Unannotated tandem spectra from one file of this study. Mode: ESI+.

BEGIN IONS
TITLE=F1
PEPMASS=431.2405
429.240 100
END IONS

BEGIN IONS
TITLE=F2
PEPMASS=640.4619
283.170 100
END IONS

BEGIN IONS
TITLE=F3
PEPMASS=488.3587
184.073 100
185.074 6
359.207 16
360.212 2
471.333 13
476.313 48
END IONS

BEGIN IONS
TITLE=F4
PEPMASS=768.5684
195.004 38
196.005 2
238.223 3
547.482 3
570.536 58
571.549 28
709.422 100
711.433 5
END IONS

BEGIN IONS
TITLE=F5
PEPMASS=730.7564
184.075 100
184.110 6
184.182 2
185.077 5
END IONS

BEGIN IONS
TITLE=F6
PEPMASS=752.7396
195.004 2
237.221 1
439.222 3
547.474 40
569.456 100
570.536 3
570.548 5
571.463 3
575.499 1
693.448 23
END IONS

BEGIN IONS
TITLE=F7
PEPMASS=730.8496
184.075 100
184.110 6
184.182 2
185.077 5
END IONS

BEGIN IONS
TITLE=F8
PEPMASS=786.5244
184.073 17
198.968 6
786.517 100
END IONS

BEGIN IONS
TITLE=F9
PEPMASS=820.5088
476.313 10
547.479 8
548.472 4
569.457 100
570.461 6
693.443 44
752.519 20
END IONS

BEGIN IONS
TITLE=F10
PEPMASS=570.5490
225.221 2
272.295 4
570.549 100
END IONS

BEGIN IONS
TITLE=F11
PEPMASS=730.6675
184.075 100
184.109 4
184.182 2
185.077 5
END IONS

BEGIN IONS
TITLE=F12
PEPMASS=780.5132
184.071 100
548.472 4
548.482 6
END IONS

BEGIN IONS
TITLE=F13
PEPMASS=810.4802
547.468 11
569.453 100
570.462 1
693.441 13
693.455 9
752.512 14
END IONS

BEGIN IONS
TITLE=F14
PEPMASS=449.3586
301.138 2
413.267 100
449.358 2
END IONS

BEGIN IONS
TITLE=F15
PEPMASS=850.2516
223.064 7
266.999 20
281.051 40
341.017 67
342.029 2
343.027 1
355.069 100
357.066 9
429.088 6
END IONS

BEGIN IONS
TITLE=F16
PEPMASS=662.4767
521.455 100
END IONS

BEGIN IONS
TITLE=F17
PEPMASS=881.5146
286.990 100
287.991 12
298.991 11
302.967 6
881.511 39
END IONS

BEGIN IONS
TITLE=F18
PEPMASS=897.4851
302.962 100
897.478 58
END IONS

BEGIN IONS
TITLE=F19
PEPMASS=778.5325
595.468 100
596.484 4
END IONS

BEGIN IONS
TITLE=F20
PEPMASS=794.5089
184.072 100
END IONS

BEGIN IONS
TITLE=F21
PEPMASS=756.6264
184.109 30
548.481 2
563.507 2
569.456 100
570.448 16
570.541 9
570.557 9
693.463 5
END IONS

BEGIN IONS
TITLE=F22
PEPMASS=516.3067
184.074 4
457.232 100
END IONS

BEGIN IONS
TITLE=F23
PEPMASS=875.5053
286.990 100
287.995 7
298.992 22
579.536 1
END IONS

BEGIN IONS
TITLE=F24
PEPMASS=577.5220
239.237 2
247.241 1
265.252 3
577.521 100
END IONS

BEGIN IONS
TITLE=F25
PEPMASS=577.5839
239.237 78
247.241 31
265.252 100
577.583 67
END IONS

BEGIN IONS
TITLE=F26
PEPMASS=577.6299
239.237 78
247.241 31
265.252 100
END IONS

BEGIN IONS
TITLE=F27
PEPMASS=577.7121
239.237 81
247.241 39
265.252 100
END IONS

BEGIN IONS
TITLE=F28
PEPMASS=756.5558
184.111 100
563.507 14
END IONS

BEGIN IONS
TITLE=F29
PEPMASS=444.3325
315.179 12
413.267 100
427.301 8
END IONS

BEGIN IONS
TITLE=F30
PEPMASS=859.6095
265.008 2
265.253 3
283.020 66
284.022 5
577.521 100
599.499 4
END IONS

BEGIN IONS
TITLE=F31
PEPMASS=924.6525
577.518 100
END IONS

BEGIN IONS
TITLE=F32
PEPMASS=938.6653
287.997 19
302.965 11
577.518 100
END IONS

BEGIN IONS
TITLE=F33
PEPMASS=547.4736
219.211 3
237.219 15
547.472 100
END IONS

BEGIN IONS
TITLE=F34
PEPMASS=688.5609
237.220 4
311.259 1
547.474 100
END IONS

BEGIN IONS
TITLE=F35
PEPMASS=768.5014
547.471 100
548.480 5
595.478 5
596.465 2
END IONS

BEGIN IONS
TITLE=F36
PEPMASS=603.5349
265.253 9
603.533 100
END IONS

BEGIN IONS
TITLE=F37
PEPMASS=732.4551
732.454 100
END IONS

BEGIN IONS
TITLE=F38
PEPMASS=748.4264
413.264 5
748.421 99
748.431 100
END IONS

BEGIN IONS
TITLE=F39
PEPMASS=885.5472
603.534 100
733.464 2
748.421 23
END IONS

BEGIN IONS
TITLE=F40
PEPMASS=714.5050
573.481 100
573.495 84
END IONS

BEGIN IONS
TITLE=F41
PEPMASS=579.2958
301.139 100
301.145 19
END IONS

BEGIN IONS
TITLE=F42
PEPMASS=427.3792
383.203 100
385.235 69
415.276 66
END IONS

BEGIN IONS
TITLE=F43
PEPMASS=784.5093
207.997 100
END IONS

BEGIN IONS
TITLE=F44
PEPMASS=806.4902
383.202 1
413.266 100
720.455 15
720.472 6
721.454 1
END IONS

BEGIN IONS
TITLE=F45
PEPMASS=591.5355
591.533 100
591.542 24
END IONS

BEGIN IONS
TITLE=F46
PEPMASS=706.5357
577.557 100
578.570 18
701.556 12
END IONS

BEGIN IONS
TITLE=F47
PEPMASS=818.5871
577.558 100
701.549 76
701.562 44
760.620 3
END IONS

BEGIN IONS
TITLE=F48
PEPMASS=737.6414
184.074 100
185.077 4
END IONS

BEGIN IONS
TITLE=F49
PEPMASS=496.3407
185.073 1
478.327 18
496.341 100
END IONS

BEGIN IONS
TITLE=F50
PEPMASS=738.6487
184.074 100
549.490 3
571.471 6
695.464 2
END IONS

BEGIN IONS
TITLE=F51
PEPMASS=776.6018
579.578 4
711.437 100
717.521 13
END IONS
